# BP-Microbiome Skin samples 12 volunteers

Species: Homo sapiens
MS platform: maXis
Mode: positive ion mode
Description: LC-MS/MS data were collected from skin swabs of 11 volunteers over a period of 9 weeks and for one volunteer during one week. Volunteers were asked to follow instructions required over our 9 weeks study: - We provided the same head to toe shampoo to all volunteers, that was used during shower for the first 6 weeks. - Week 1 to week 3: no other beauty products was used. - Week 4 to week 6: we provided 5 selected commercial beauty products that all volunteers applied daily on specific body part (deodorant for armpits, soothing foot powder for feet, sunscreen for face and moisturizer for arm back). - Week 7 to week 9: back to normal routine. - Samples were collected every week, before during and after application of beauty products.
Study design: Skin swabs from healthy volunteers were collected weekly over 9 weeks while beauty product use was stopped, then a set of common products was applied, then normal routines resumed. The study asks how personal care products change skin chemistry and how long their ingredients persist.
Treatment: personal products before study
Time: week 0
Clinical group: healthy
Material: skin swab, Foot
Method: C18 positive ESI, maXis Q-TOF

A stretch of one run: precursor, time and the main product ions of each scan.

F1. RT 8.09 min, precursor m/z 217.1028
80.945 (100)
83.020 (76)
133.933 (30)
145.137 (47)
148.931 (41)
151.942 (67)
153.936 (41)
154.993 (54)
158.082 (43)
159.071 (41)
173.103 (51)
175.091 (40)
176.956 (50)
186.104 (17)
199.105 (52)
201.046 (64)
215.094 (74)
215.124 (59)

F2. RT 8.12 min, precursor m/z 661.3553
117.092 (17)
132.046 (21)
240.088 (11)
254.101 (24)
259.041 (18)
301.135 (19)
301.717 (16)
326.071 (11)
329.920 (12)
346.166 (16)
379.766 (12)
381.263 (13)
393.004 (11)
393.347 (16)
404.756 (20)
423.338 (15)
495.370 (14)
503.183 (19)
517.346 (11)
541.402 (18)
542.407 (14)
661.351 (100)

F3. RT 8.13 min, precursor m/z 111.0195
89.002 (100)
93.069 (75)
97.005 (68)
98.965 (68)
99.014 (84)
106.018 (55)
109.017 (64)
111.019 (96)

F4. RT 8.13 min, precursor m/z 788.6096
133.082 (33)
135.100 (19)
177.096 (22)
184.981 (24)
265.164 (25)
267.176 (25)
271.290 (23)
311.299 (20)
313.314 (21)
426.716 (28)
434.400 (23)
506.211 (36)
525.367 (23)
545.500 (25)
602.859 (33)
603.540 (22)
667.695 (20)
668.969 (21)
691.501 (100)
692.501 (50)
786.604 (32)
788.615 (62)

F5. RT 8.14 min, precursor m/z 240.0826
124.117 (37)
139.989 (35)
158.086 (43)
163.075 (29)
164.108 (24)
172.098 (100)
172.129 (6)
173.095 (33)
180.085 (25)
194.083 (35)
213.114 (25)
240.086 (66)

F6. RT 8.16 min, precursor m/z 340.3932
95.084 (10)
115.055 (13)
169.091 (9)
176.987 (9)
178.788 (7)
184.892 (12)
231.208 (22)
246.126 (10)
253.137 (10)
254.105 (9)
277.268 (13)
285.152 (8)
335.843 (11)
340.394 (100)

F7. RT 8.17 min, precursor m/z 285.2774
80.947 (24)
117.090 (29)
141.089 (23)
210.190 (21)
237.156 (26)
239.245 (22)
244.116 (16)
245.027 (21)
267.167 (21)
283.222 (18)
285.277 (100)

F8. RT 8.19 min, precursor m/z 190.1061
87.041 (19)
111.073 (31)
120.983 (16)
124.002 (20)
126.093 (35)
130.085 (32)
132.062 (34)
173.087 (35)
190.104 (100)

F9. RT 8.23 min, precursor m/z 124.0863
105.954 (2)
124.087 (100)

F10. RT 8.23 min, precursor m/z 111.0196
88.002 (72)
109.023 (100)
109.081 (13)
111.023 (72)

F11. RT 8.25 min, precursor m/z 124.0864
83.798 (3)
124.085 (100)

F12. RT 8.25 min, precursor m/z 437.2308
161.058 (7)
191.021 (6)
225.107 (8)
231.054 (6)
244.952 (7)
249.176 (6)
312.341 (9)
314.996 (11)
315.197 (8)
372.222 (8)
373.220 (6)
389.128 (6)
389.187 (7)
395.219 (7)
397.268 (8)
402.018 (7)
406.218 (7)
419.372 (7)
420.381 (6)
423.245 (6)
435.267 (9)
437.231 (100)

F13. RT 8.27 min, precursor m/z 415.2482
147.076 (8)
148.988 (100)
150.983 (9)
151.157 (8)
159.114 (8)
166.993 (8)
177.162 (10)
186.110 (9)
191.175 (10)
226.098 (8)
249.111 (10)
256.080 (7)
271.935 (8)
282.921 (7)
295.134 (7)
332.109 (9)
354.343 (10)
355.182 (8)
368.794 (9)
399.315 (8)
413.271 (7)
415.248 (41)

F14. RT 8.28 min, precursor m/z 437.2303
167.106 (5)
194.986 (9)
195.124 (6)
196.982 (7)
252.877 (5)
255.098 (6)
280.189 (4)
307.195 (5)
311.071 (5)
325.308 (6)
327.020 (7)
355.190 (4)
380.111 (6)
381.205 (7)
399.804 (5)
407.934 (5)
419.367 (18)
419.441 (5)
420.376 (4)
420.444 (5)
435.279 (5)
437.230 (100)

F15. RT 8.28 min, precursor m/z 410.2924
95.088 (100)
134.039 (55)
144.036 (48)
177.991 (40)
199.878 (5)
223.113 (47)
242.197 (43)
249.252 (41)
254.109 (26)
263.724 (41)
267.264 (46)
268.110 (39)
268.276 (37)
285.276 (42)
305.163 (47)
349.209 (37)
371.157 (28)
408.244 (9)
408.276 (35)
408.372 (19)

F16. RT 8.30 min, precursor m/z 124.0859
107.058 (6)
124.087 (100)

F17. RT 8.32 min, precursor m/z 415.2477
148.987 (100)
149.028 (6)
150.980 (11)
151.178 (5)
175.107 (6)
191.114 (5)
230.073 (5)
241.189 (5)
254.092 (5)
270.242 (5)
307.152 (5)
310.268 (5)
318.818 (6)
336.331 (5)
361.334 (5)
371.248 (5)
387.209 (7)
396.306 (6)
396.417 (13)
398.307 (5)
413.219 (5)
415.248 (53)

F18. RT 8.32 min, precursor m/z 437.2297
85.098 (6)
89.059 (17)
118.081 (5)
133.085 (9)
163.144 (5)
177.106 (5)
195.125 (4)
210.867 (5)
213.000 (6)
216.959 (8)
270.318 (6)
331.207 (4)
372.195 (4)
375.778 (4)
396.203 (5)
404.360 (4)
408.195 (5)
414.230 (4)
419.369 (32)
419.441 (5)
420.376 (18)
437.229 (100)

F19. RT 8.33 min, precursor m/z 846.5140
121.066 (10)
133.083 (15)
148.987 (16)
170.967 (8)
173.134 (9)
242.847 (8)
261.102 (9)
315.133 (8)
317.215 (8)
397.327 (9)
416.249 (9)
427.899 (8)
437.229 (100)
438.234 (19)
439.225 (14)
478.337 (8)
511.313 (8)
551.305 (9)
563.960 (9)
646.581 (9)
829.500 (14)
830.541 (7)

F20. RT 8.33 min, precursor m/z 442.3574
123.120 (95)
139.106 (13)
172.092 (55)
176.184 (74)
191.010 (49)
212.096 (71)
217.193 (51)
226.957 (65)
289.191 (67)
305.680 (71)
359.183 (67)
397.189 (72)
402.232 (38)
423.350 (35)
425.300 (45)
426.325 (45)
433.849 (14)
435.698 (55)
437.022 (22)
440.233 (68)
440.327 (67)
442.355 (100)

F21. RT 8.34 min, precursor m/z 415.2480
83.084 (10)
108.946 (9)
148.988 (100)
167.000 (16)
189.130 (11)
199.145 (13)
201.128 (10)
234.028 (12)
271.152 (9)
272.158 (8)
275.121 (10)
301.818 (8)
345.201 (8)
354.325 (9)
356.183 (10)
366.400 (8)
370.277 (9)
378.398 (9)
396.421 (18)
413.240 (14)
413.357 (8)
415.245 (66)

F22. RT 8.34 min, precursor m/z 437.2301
146.058 (5)
161.018 (6)
170.999 (8)
190.019 (5)
190.104 (7)
195.123 (6)
214.967 (6)
216.988 (7)
259.099 (5)
261.080 (5)
301.210 (6)
313.305 (5)
320.863 (6)
325.799 (7)
330.256 (6)
369.806 (7)
382.121 (5)
393.021 (6)
418.022 (7)
419.377 (9)
420.362 (5)
437.232 (100)

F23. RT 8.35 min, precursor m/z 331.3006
79.022 (21)
85.100 (27)
102.074 (28)
131.089 (23)
133.968 (15)
148.997 (23)
175.110 (4)
188.128 (21)
212.125 (34)
217.991 (18)
250.160 (17)
264.160 (22)
284.270 (18)
287.234 (12)
297.030 (3)
308.793 (22)
311.278 (23)
313.300 (36)
329.246 (18)
331.299 (100)

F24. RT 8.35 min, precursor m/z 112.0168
74.927 (100)
83.060 (80)
89.008 (62)
92.006 (89)
97.009 (77)
100.952 (18)
106.012 (70)
110.013 (97)

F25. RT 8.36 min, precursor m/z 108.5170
89.941 (22)
98.013 (100)
107.017 (30)

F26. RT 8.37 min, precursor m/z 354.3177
85.102 (42)
108.894 (58)
131.082 (36)
147.081 (47)
148.003 (39)
172.970 (34)
216.921 (43)
226.945 (65)
248.242 (32)
254.286 (42)
255.098 (45)
281.148 (39)
287.200 (34)
306.175 (48)
307.247 (39)
309.062 (36)
316.827 (38)
331.299 (100)
334.300 (40)
335.290 (47)
336.339 (47)
337.145 (50)

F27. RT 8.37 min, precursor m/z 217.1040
80.951 (21)
87.040 (18)
90.981 (12)
130.087 (10)
135.931 (22)
148.929 (15)
157.075 (12)
158.080 (32)
175.992 (18)
176.943 (11)
193.972 (12)
215.124 (16)
217.105 (100)

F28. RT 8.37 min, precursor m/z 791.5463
97.099 (12)
131.084 (11)
177.109 (10)
206.117 (11)
215.159 (11)
233.170 (11)
284.263 (13)
293.133 (11)
311.302 (13)
349.265 (12)
378.303 (11)
411.359 (10)
437.228 (12)
621.540 (10)
684.374 (11)
754.973 (14)
759.442 (12)
783.516 (12)
788.604 (12)
788.688 (15)
789.705 (11)
791.545 (100)

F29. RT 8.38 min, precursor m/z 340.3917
162.903 (17)
163.075 (18)
252.141 (21)
307.997 (15)
310.794 (6)
314.781 (6)
322.303 (18)
322.760 (12)
340.391 (100)

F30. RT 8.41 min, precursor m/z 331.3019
101.058 (46)
111.060 (38)
113.129 (29)
114.081 (42)
117.068 (28)
124.086 (24)
139.021 (39)
147.083 (39)
149.016 (25)
165.096 (49)
189.111 (31)
200.010 (32)
213.892 (26)
251.299 (49)
273.001 (32)
283.272 (29)
286.083 (39)
313.298 (83)
314.027 (30)
329.194 (34)
329.230 (43)
331.300 (100)

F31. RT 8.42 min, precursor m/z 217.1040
80.949 (23)
130.082 (23)
135.044 (20)
135.921 (15)
137.903 (12)
144.059 (19)
144.097 (9)
151.937 (20)
153.936 (5)
158.086 (21)
174.085 (23)
174.109 (18)
190.134 (26)
194.967 (33)
200.097 (25)
200.905 (31)
217.103 (100)

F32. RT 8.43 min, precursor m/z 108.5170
75.242 (16)
90.504 (33)
98.011 (35)
99.511 (100)
100.008 (34)
100.513 (26)
108.516 (63)

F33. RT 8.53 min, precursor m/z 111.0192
88.001 (64)
95.055 (10)
97.007 (100)
98.006 (62)
98.963 (51)
99.970 (36)
100.008 (57)
100.958 (47)
101.010 (61)
109.017 (47)
109.073 (13)

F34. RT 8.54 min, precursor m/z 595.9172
89.059 (39)
117.093 (57)
131.070 (35)
133.085 (51)
144.094 (36)
166.095 (36)
177.113 (35)
210.121 (36)
211.243 (35)
265.159 (41)
289.888 (40)
377.220 (77)
406.225 (39)
461.284 (39)
565.884 (45)
584.931 (100)
587.401 (39)
593.339 (35)
593.440 (48)
593.953 (41)
594.366 (40)
595.920 (84)

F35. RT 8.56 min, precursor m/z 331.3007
104.056 (30)
113.076 (29)
147.086 (31)
157.087 (32)
184.154 (42)
195.103 (42)
200.164 (21)
214.882 (42)
242.166 (24)
249.123 (23)
251.022 (38)
269.208 (36)
273.169 (25)
290.162 (27)
301.269 (40)
308.985 (28)
313.291 (15)
318.084 (25)
329.188 (30)
329.224 (40)
329.253 (44)
331.300 (100)

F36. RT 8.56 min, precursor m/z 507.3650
82.945 (12)
127.111 (18)
154.138 (14)
180.082 (14)
186.113 (16)
199.002 (14)
199.142 (18)
228.003 (15)
300.831 (12)
302.153 (15)
315.275 (14)
381.379 (14)
436.504 (13)
451.221 (13)
469.286 (13)
472.331 (15)
485.911 (18)
487.306 (14)
487.824 (13)
498.210 (18)
505.429 (14)
507.367 (100)

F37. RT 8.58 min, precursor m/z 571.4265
85.100 (63)
89.057 (80)
90.062 (41)
117.092 (38)
133.087 (55)
135.107 (43)
141.162 (40)
155.097 (51)
166.089 (100)
167.106 (39)
177.114 (52)
201.116 (36)
333.773 (36)
436.773 (37)
539.504 (43)
562.920 (68)
562.961 (37)
563.926 (43)
565.387 (55)
565.896 (58)
569.451 (61)
571.429 (64)

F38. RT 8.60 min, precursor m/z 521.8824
83.089 (75)
95.095 (100)
101.094 (90)
129.089 (73)
172.089 (70)
174.147 (65)
204.875 (68)
214.151 (89)
218.922 (65)
219.122 (79)
226.951 (65)
235.155 (70)
243.174 (71)
244.187 (94)
272.196 (70)
291.213 (73)
381.328 (96)
381.367 (69)
446.318 (73)
479.068 (67)
513.406 (68)
520.176 (88)

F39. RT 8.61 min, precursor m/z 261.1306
152.089 (16)
183.061 (30)
185.064 (15)
186.115 (26)
218.872 (19)
219.157 (17)
237.897 (11)
243.160 (17)
243.973 (29)
261.129 (100)

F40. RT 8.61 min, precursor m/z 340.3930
80.947 (24)
121.097 (30)
128.104 (31)
139.117 (17)
156.990 (25)
159.106 (30)
163.108 (20)
170.017 (22)
216.924 (22)
220.212 (18)
231.133 (22)
242.844 (26)
249.192 (19)
269.133 (19)
271.997 (27)
300.283 (27)
301.145 (24)
321.268 (17)
321.322 (32)
338.281 (20)
338.341 (40)
340.392 (100)

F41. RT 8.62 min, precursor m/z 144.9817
86.058 (19)
103.957 (58)
118.081 (28)
121.967 (90)
123.960 (19)
127.095 (22)
131.958 (51)
144.981 (100)

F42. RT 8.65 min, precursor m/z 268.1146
81.090 (15)
87.040 (33)
101.060 (32)
109.104 (55)
111.115 (39)
132.989 (32)
141.101 (34)
172.095 (54)
186.110 (100)
187.112 (35)
200.122 (31)
208.097 (29)
228.147 (27)
251.066 (30)
252.110 (27)
266.141 (16)

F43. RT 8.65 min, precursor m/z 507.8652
85.100 (40)
124.084 (49)
125.095 (41)
133.083 (100)
141.165 (54)
144.080 (42)
166.095 (46)
177.109 (43)
188.100 (46)
195.123 (41)
216.924 (44)
228.983 (41)
254.159 (48)
298.055 (59)
336.248 (51)
341.216 (43)
362.734 (46)
371.249 (41)
414.768 (41)
437.229 (52)
483.277 (43)
505.317 (43)

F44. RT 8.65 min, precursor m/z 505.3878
107.078 (27)
133.083 (49)
155.177 (27)
163.078 (27)
168.107 (29)
185.016 (27)
186.042 (27)
221.145 (26)
286.221 (30)
288.154 (26)
341.235 (27)
362.211 (33)
362.734 (38)
370.743 (28)
373.712 (32)
463.276 (27)
468.201 (26)
496.872 (32)
497.864 (27)
499.349 (100)
503.368 (45)
505.395 (33)

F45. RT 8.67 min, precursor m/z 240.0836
80.947 (19)
87.041 (52)
115.074 (24)
120.025 (21)
158.078 (23)
166.064 (20)
171.956 (12)
172.095 (100)
173.113 (21)
179.070 (24)
182.088 (16)
198.027 (19)
240.083 (61)

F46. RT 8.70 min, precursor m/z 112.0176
88.004 (76)
90.910 (39)
97.010 (100)
100.015 (83)
101.014 (70)
106.018 (100)
109.019 (100)

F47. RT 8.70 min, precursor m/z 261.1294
87.042 (33)
122.116 (11)
134.998 (25)
173.066 (33)
205.054 (42)
205.116 (22)
217.093 (36)
218.149 (26)
222.072 (22)
250.905 (34)
261.132 (100)

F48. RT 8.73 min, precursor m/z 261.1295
133.993 (15)
153.049 (14)
172.094 (13)
176.102 (15)
186.110 (13)
200.130 (12)
200.848 (14)
201.105 (20)
201.915 (8)
225.223 (8)
259.274 (14)
261.130 (100)

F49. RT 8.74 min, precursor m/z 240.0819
89.058 (24)
143.075 (15)
158.079 (21)
172.092 (100)
198.130 (25)
199.113 (25)
209.107 (14)
215.996 (24)
220.873 (20)
221.189 (14)
240.085 (16)

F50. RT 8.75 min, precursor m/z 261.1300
124.046 (25)
156.989 (25)
172.097 (27)
180.138 (3)
186.108 (19)
187.114 (11)
197.180 (9)
201.144 (30)
203.120 (17)
220.053 (10)
220.168 (32)
221.003 (19)
221.157 (20)
239.042 (22)
242.094 (20)
243.128 (33)
259.111 (32)
259.152 (20)
261.129 (100)

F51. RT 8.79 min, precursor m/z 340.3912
122.103 (19)
129.087 (27)
135.118 (28)
136.957 (24)
145.010 (31)
145.101 (23)
212.079 (22)
216.055 (28)
237.116 (19)
242.141 (24)
255.231 (12)
264.732 (30)
274.152 (10)
280.152 (9)
284.297 (16)
309.334 (25)
336.908 (19)
338.160 (20)
340.395 (100)

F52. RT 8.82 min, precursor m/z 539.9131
115.113 (100)
171.137 (96)
173.156 (64)
179.030 (45)
185.132 (52)
188.919 (43)
193.023 (57)
196.985 (41)
197.219 (44)
205.105 (59)
216.160 (45)
233.174 (64)
234.186 (40)
235.133 (49)
317.042 (52)
342.782 (48)
407.296 (44)
417.197 (46)
451.284 (56)
481.282 (54)
483.360 (50)
503.446 (50)

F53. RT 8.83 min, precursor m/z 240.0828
80.947 (42)
90.981 (45)
111.117 (43)
117.958 (11)
158.081 (42)
167.055 (40)
172.069 (33)
172.096 (100)
172.129 (37)
173.092 (44)
177.107 (33)
186.216 (33)
194.086 (32)
195.117 (36)
199.173 (43)
240.082 (83)

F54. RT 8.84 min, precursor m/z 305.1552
90.975 (58)
114.059 (32)
115.068 (10)
123.937 (7)
139.989 (36)
173.964 (21)
185.885 (17)
189.045 (14)
207.122 (36)
208.074 (20)
218.999 (23)
229.115 (43)
238.910 (32)
258.184 (25)
262.901 (32)
263.198 (21)
264.945 (19)
286.278 (29)
288.117 (24)
299.102 (44)
305.158 (100)

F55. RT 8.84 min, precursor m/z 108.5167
98.014 (86)
99.513 (100)
101.508 (97)
107.015 (81)
108.517 (84)

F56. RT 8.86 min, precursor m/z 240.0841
87.042 (34)
90.977 (29)
109.096 (30)
115.963 (21)
121.077 (24)
158.080 (23)
165.023 (3)
172.095 (57)
190.982 (30)
193.095 (33)
194.077 (17)
200.201 (22)
205.000 (18)
217.003 (29)
223.125 (21)
240.083 (100)

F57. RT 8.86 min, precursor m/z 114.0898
90.964 (19)
96.079 (10)
97.063 (15)
114.091 (100)

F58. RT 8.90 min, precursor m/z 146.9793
105.951 (29)
107.064 (23)
118.062 (9)
123.931 (18)
123.964 (100)
133.958 (29)
146.978 (46)

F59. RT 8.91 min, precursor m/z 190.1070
87.042 (95)
130.084 (39)
134.066 (43)
148.097 (49)
172.087 (65)
173.084 (52)
186.012 (38)
190.104 (100)

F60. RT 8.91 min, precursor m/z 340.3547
124.088 (19)
135.000 (13)
144.981 (12)
184.186 (16)
203.066 (17)
208.912 (14)
227.019 (14)
236.125 (11)
250.902 (13)
270.975 (15)
273.037 (18)
273.175 (13)
277.016 (16)
280.042 (14)
301.139 (15)
314.160 (17)
317.042 (16)
319.020 (14)
319.261 (20)
325.999 (13)
338.207 (12)
340.356 (100)

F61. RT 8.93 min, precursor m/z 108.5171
98.008 (96)
99.513 (84)
100.178 (16)
100.507 (100)
108.519 (59)

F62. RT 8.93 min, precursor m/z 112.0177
78.997 (21)
88.004 (100)
97.009 (74)
100.010 (62)
104.120 (80)
106.017 (76)
109.017 (90)
110.010 (73)
110.097 (49)

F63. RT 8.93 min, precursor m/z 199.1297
80.963 (17)
132.989 (27)
153.956 (29)
155.087 (32)
158.060 (27)
159.091 (16)
163.967 (20)
177.964 (8)
184.079 (11)
199.130 (100)
